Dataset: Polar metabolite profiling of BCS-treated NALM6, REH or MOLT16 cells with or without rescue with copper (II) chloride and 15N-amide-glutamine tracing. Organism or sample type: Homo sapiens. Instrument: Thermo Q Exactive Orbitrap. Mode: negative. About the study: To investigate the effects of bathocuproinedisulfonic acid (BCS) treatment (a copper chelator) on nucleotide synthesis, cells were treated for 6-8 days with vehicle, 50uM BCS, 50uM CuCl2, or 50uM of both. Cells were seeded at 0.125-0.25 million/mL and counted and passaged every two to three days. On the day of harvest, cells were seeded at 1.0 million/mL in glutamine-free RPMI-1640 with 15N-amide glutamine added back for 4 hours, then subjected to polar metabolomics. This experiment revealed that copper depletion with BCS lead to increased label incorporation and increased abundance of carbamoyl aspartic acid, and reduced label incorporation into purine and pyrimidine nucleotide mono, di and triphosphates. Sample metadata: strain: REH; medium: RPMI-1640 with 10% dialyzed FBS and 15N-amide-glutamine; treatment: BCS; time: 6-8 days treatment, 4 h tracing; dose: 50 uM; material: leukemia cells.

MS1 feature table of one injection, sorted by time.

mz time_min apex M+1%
287.998 3.28 3.0e5 9
106.997 3.28 2.0e5 -
117.021 3.31 1.0e6 -
161.011 3.31 7.3e5 -
321.966 3.31 3.0e5 -
320.974 3.33 4.9e5 -
112.042 3.33 1.8e5 -
378.989 3.35 1.8e6 16
382.974 3.35 1.1e6 -
490.882 3.35 1.1e6 20
443.096 3.35 3.0e5 -
152.001 3.35 7.0e5 -
154.016 3.35 6.5e5 -
383.966 3.35 5.8e5 -
886.856 3.35 3.2e5 -
462.900 3.35 2.6e5 -
426.705 3.35 2.0e5 -
437.013 3.35 1.8e5 -
166.986 3.35 1.7e5 -
290.980 3.38 1.1e6 -
552.937 3.38 3.8e5 -
140.001 3.38 3.4e5 -
414.921 3.38 2.7e5 -
139.025 3.38 1.9e5 -
194.012 3.40 6.9e5 -
448.920 3.40 2.9e5 -
184.954 3.40 2.3e5 -
153.990 3.40 2.2e5 -
171.989 3.40 1.9e5 -
115.042 3.40 1.9e5 -
113.026 3.40 1.7e5 -
106.042 3.43 2.1e6 -
245.972 3.43 2.8e5 -
229.978 3.43 2.6e5 -
133.054 3.43 2.6e5 -
224.979 3.43 2.6e5 -
162.069 3.43 2.0e5 -
123.022 3.43 1.6e5 -
152.973 3.45 2.5e6 -
167.990 3.45 2.3e6 -
151.965 3.45 1.5e6 -
175.026 3.45 1.1e6 -
168.968 3.45 7.6e5 -
172.959 3.45 6.3e5 -
213.983 3.45 5.9e5 -
876.865 3.45 4.3e5 -
199.962 3.45 3.0e5 -
106.997 3.45 2.8e5 -
364.987 3.45 2.7e5 -
232.926 3.45 2.5e5 -
821.576 3.45 2.5e5 -
154.949 3.45 2.4e5 -
162.032 3.45 2.3e5 -
454.970 3.45 2.1e5 -
122.004 3.45 2.1e5 -
286.058 3.45 2.1e5 -
404.931 3.45 2.0e5 -
402.969 3.45 2.0e5 -
119.027 3.45 1.8e5 -
98.991 3.45 1.8e5 -
474.905 3.45 1.8e5 -
286.920 3.45 1.7e5 -
246.990 3.45 1.6e5 -
177.080 3.45 1.6e5 -
398.003 3.47 3.2e5 -
426.899 3.47 3.0e5 -
427.169 3.47 2.2e5 -
370.036 3.47 1.9e5 -
260.923 3.48 6.8e5 -
211.074 3.48 6.8e5 -
85.030 3.48 4.3e5 -
107.038 3.48 3.0e5 -
84.976 3.48 1.7e5 -
80.965 3.50 1.6e6 -
126.021 3.50 2.1e5 -
219.176 3.50 2.0e5 -
291.984 3.50 1.8e5 -
93.035 3.50 1.7e5 -
426.962 3.52 5.8e5 35
396.999 3.52 1.9e6 -
294.961 3.52 1.6e6 -
339.962 3.52 1.5e6 -
322.981 3.52 9.2e5 -
220.019 3.52 6.8e5 -
856.881 3.52 5.4e5 -
855.886 3.52 4.8e5 -
426.977 3.52 4.3e5 -
268.047 3.52 3.8e5 7
414.938 3.52 3.0e5 -
430.940 3.52 2.9e5 -
426.700 3.52 2.9e5 -
392.987 3.52 2.7e5 -
426.985 3.52 2.2e5 -
112.014 3.52 2.1e5 -
308.960 3.52 1.9e5 -
114.021 3.52 1.8e5 -
115.005 3.55 7.4e5 -
854.883 3.57 1.3e6 -
73.030 3.57 9.1e5 -
87.009 3.57 7.7e5 -
366.970 3.57 7.5e5 -
141.021 3.57 7.4e5 -
216.934 3.57 6.6e5 -
190.971 3.57 6.4e5 -
229.955 3.57 4.9e5 -
71.014 3.57 4.3e5 -
184.954 3.57 4.0e5 -
108.977 3.57 4.0e5 -
145.016 3.57 3.2e5 -
91.022 3.57 2.9e5 -
166.052 3.57 2.8e5 -
111.988 3.57 2.4e5 -
96.009 3.57 2.3e5 -
80.981 3.57 2.3e5 -
183.042 3.57 2.1e5 -
96.999 3.57 2.0e5 -
172.955 3.57 2.0e5 -
185.028 3.57 1.8e5 -
125.014 3.57 1.7e5 -
139.983 3.57 1.6e5 -
172.000 3.57 1.6e5 -
187.966 3.57 1.6e5 -
150.987 3.60 1.9e6 -
113.962 3.60 5.7e5 -
83.014 3.60 5.7e5 -
187.962 3.60 5.6e5 -
339.084 3.60 4.5e5 26
152.997 3.60 3.6e5 -
125.999 3.60 2.5e5 -
177.998 3.60 2.4e5 -
143.968 3.60 2.4e5 -
187.949 3.60 2.3e5 -
152.037 3.60 2.2e5 -
110.038 3.60 2.1e5 -
169.989 3.60 2.1e5 -
233.156 3.60 1.9e5 -
157.964 3.60 1.7e5 -
97.983 3.60 1.6e5 -
277.944 3.62 4.6e5 -
522.855 3.62 3.2e5 -
198.978 3.62 1.0e6 -
291.957 3.67 2.3e6 -
520.964 3.67 1.9e6 -
122.009 3.67 1.7e6 -
446.972 3.67 1.5e6 -
136.996 3.67 1.5e6 -
220.020 3.67 8.9e5 -
152.984 3.67 8.9e5 -
395.176 3.67 7.8e5 -
201.983 3.67 5.3e5 -
427.175 3.67 5.1e5 -
106.737 3.67 4.5e5 -
115.042 3.67 3.7e5 -
109.989 3.67 3.7e5 -
136.991 3.67 3.4e5 -
108.005 3.67 3.3e5 -
322.989 3.67 3.0e5 -
295.964 3.67 2.6e5 -
84.976 3.67 2.5e5 -
127.978 3.67 2.2e5 -
228.052 3.67 2.2e5 -
106.997 3.69 8.5e5 -
153.990 3.69 5.4e5 -
276.981 3.69 4.6e5 -
105.020 3.69 4.4e5 -
382.984 3.69 4.2e5 -
165.994 3.69 3.7e5 -
233.977 3.69 2.2e5 -
114.970 3.72 2.1e6 -
192.032 3.72 1.5e6 -
94.996 3.72 9.4e5 -
155.964 3.72 6.6e5 -
144.960 3.72 5.7e5 -
95.014 3.72 4.5e5 -
274.001 3.72 2.1e5 -
336.020 3.72 1.9e5 -
170.959 3.74 2.3e6 -
490.882 3.74 2.2e6 -
128.966 3.74 1.7e6 -
397.947 3.74 1.2e6 -
394.756 3.74 1.0e6 -
87.885 3.74 9.6e5 -
255.063 3.74 9.0e5 -
92.014 3.74 7.6e5 -
152.984 3.74 7.2e5 -
226.019 3.74 6.9e5 -
213.983 3.74 6.1e5 -
133.042 3.74 5.3e5 -
127.969 3.74 4.4e5 -
87.884 3.74 4.0e5 -
282.009 3.74 3.9e5 -
335.948 3.74 2.8e5 -
230.947 3.77 1.5e6 -
257.871 3.77 1.4e6 -
258.004 3.77 1.0e6 -
216.934 3.77 4.9e5 -
394.916 3.77 2.7e5 -
277.944 3.79 2.3e6 -
245.972 3.79 6.5e5 -
364.992 3.79 6.3e5 -
94.996 3.79 1.5e6 -
306.968 3.79 1.1e6 -
259.031 3.79 7.4e5 -
139.965 3.79 6.9e5 -
190.971 3.79 6.9e5 -
625.950 3.79 6.4e5 -
199.992 3.79 5.9e5 -
191.021 3.79 5.9e5 -
140.991 3.79 4.8e5 -
230.996 3.79 3.7e5 -
71.014 3.79 3.3e5 -
258.013 3.81 6.9e5 -
108.996 3.81 3.9e5 -
258.020 3.81 3.6e5 -
293.954 3.81 2.7e5 -
183.001 3.84 2.1e6 -
129.032 3.84 1.3e6 -
182.997 3.84 8.4e5 -
184.958 3.84 8.1e5 -
215.988 3.84 7.5e5 -
291.950 3.84 5.6e5 -
230.963 3.84 4.6e5 -
384.944 3.84 4.4e5 -
106.997 3.86 2.2e6 -
367.007 3.86 1.4e6 -
212.019 3.86 1.2e6 -
153.989 3.86 9.1e5 -
229.999 3.86 7.5e5 -
139.031 3.86 5.6e5 -
410.961 3.88 1.8e6 -
618.956 3.88 1.3e6 -
381.970 3.88 1.3e6 -
586.994 3.88 5.9e5 -
153.008 3.89 1.3e6 -
306.968 3.89 1.0e6 -
197.978 3.91 2.1e6 -
184.024 3.91 1.5e6 -
380.986 3.91 1.3e6 -
257.936 3.91 1.2e6 -
259.971 3.91 1.2e6 -
231.955 3.91 1.0e6 -
227.012 3.91 6.2e5 -
310.978 3.93 5.1e5 -
258.008 3.94 1.5e6 -
173.008 3.94 1.1e6 -
258.025 3.96 1.3e6 -
257.943 3.96 1.2e6 -
233.978 3.96 1.0e6 -
128.037 3.96 9.4e5 -
302.967 3.96 9.3e5 -
138.993 3.98 2.0e6 -
258.088 3.98 1.7e6 -
277.991 3.98 1.6e6 -
257.956 3.98 1.4e6 -
230.947 3.98 1.3e6 -
108.005 3.98 9.2e5 -
200.984 3.98 8.6e5 -
78.906 3.98 5.8e5 -
222.983 4.01 2.1e6 -
277.944 4.01 1.7e6 -
339.961 4.01 1.3e6 -
154.995 4.01 1.3e6 -
154.998 4.01 1.2e6 -
286.972 4.01 9.0e5 -
586.994 4.01 6.5e5 -
394.760 4.03 2.4e6 -
307.004 4.03 2.1e6 -
379.007 4.03 1.4e6 -
395.181 4.03 8.4e5 -
306.844 4.03 8.0e5 -
258.191 4.03 4.0e5 -
150.003 4.03 2.0e6 -
153.990 4.03 1.9e6 -
302.015 4.03 8.7e5 -
140.992 4.06 1.3e6 -
259.874 4.06 6.3e5 -
175.983 4.08 2.4e6 -
129.032 4.08 1.6e6 -
395.166 4.10 1.2e6 -
241.975 4.10 1.4e6 -
258.016 4.10 1.2e6 -
416.948 4.10 1.0e6 -
138.944 4.10 8.8e5 -
257.944 4.10 7.9e5 -
310.978 4.10 7.1e5 -
380.986 4.13 1.7e6 -
233.978 4.13 1.6e6 -
261.991 4.13 1.3e6 -
261.959 4.13 1.2e6 -
198.987 4.13 1.1e6 -
217.983 4.13 1.0e6 -
227.012 4.13 7.9e5 -
307.004 4.15 1.9e6 -
395.008 4.15 1.6e6 -
394.924 4.15 1.3e6 -
259.998 4.15 8.0e5 -
261.226 4.17 7.2e5 -
259.964 4.18 1.6e6 -
242.006 4.18 1.1e6 -
258.970 4.20 1.3e6 -
168.047 4.20 2.5e6 -
215.988 4.20 1.5e6 -
257.940 4.20 1.2e6 -
199.992 4.23 1.5e6 -
258.028 4.23 1.4e6 -
230.996 4.23 1.2e6 -
255.234 4.23 1.2e6 -
247.978 4.23 1.1e6 -
307.130 4.23 9.6e5 -
255.241 4.24 4.6e5 -
259.967 4.25 1.5e6 -
139.031 4.25 1.3e6 -
243.991 4.25 1.0e6 -
257.944 4.25 9.6e5 -
246.970 4.25 9.2e5 -
245.972 4.25 8.9e5 -
260.090 4.25 8.7e5 -
138.944 4.25 7.7e5 -
309.994 4.25 7.7e5 -
260.096 4.25 7.1e5 -
217.975 4.27 1.4e6 -
109.985 4.27 1.4e6 -
147.016 4.27 1.3e6 -
275.013 4.27 8.2e5 -
364.992 4.29 2.1e6 -
258.017 4.29 7.8e5 -
229.975 4.30 1.5e6 -
277.990 4.30 1.5e6 -
286.972 4.30 1.3e6 -
244.007 4.30 9.2e5 -
155.978 4.32 2.5e6 -
198.015 4.32 2.2e6 -
153.990 4.32 2.1e6 -
126.988 4.32 1.2e6 -
80.965 4.32 1.1e6 -
321.986 4.35 2.5e6 -
154.995 4.35 1.8e6 -
379.007 4.35 1.3e6 -
302.015 4.35 1.1e6 -
307.004 4.37 2.3e6 -
233.988 4.37 1.4e6 -
128.966 4.39 1.3e6 -
217.983 4.39 1.3e6 -
197.007 4.39 1.2e6 -
258.016 4.39 1.2e6 -
291.957 4.39 9.8e5 -
258.020 4.42 1.5e6 -
157.013 4.42 1.3e6 -
258.876 4.42 1.1e6 -
229.999 4.44 1.8e6 -
257.948 4.44 1.3e6 -
310.978 4.44 1.1e6 -
275.013 4.44 1.0e6 -
173.008 4.47 2.3e6 -
395.008 4.47 2.2e6 -
286.972 4.47 2.1e6 -
291.957 4.47 1.4e6 -
139.025 4.49 2.3e6 -
108.005 4.49 1.5e6 -
306.842 4.49 1.4e6 -
263.972 4.49 1.3e6 -
230.004 4.49 1.0e6 -
153.990 4.52 2.4e6 -
138.944 4.52 1.7e6 -
201.998 4.52 1.6e6 -
198.987 4.52 1.4e6 -
76.748 4.52 1.1e6 -
230.996 4.53 1.1e6 -
184.024 4.54 2.4e6 -
245.972 4.54 2.0e6 -
189.980 4.54 2.0e6 -
364.992 4.54 1.7e6 -
259.966 4.54 1.5e6 -
416.948 4.54 1.2e6 -
307.126 4.54 1.2e6 -
185.966 4.56 2.5e6 -
380.986 4.56 2.0e6 -
258.012 4.56 1.8e6 -
139.030 4.56 1.2e6 -
178.988 4.59 2.1e6 -
275.013 4.59 1.3e6 -
395.179 4.61 2.4e6 -
243.991 4.61 1.8e6 -
87.997 4.61 1.7e6 -
244.008 4.61 8.8e5 -
229.999 4.64 2.0e6 -
257.940 4.64 1.6e6 -
151.995 4.64 1.5e6 -
307.010 4.64 1.1e6 -
294.960 4.64 1.1e6 -
258.970 4.65 2.0e6 -
394.924 4.68 1.8e6 -
257.877 4.68 1.8e6 -
142.964 4.68 2.3e6 -
277.990 4.68 1.6e6 -
227.012 4.68 1.3e6 -
259.872 4.68 1.2e6 -
307.126 4.68 1.2e6 -
259.964 4.68 1.1e6 -
261.226 4.70 1.0e6 -
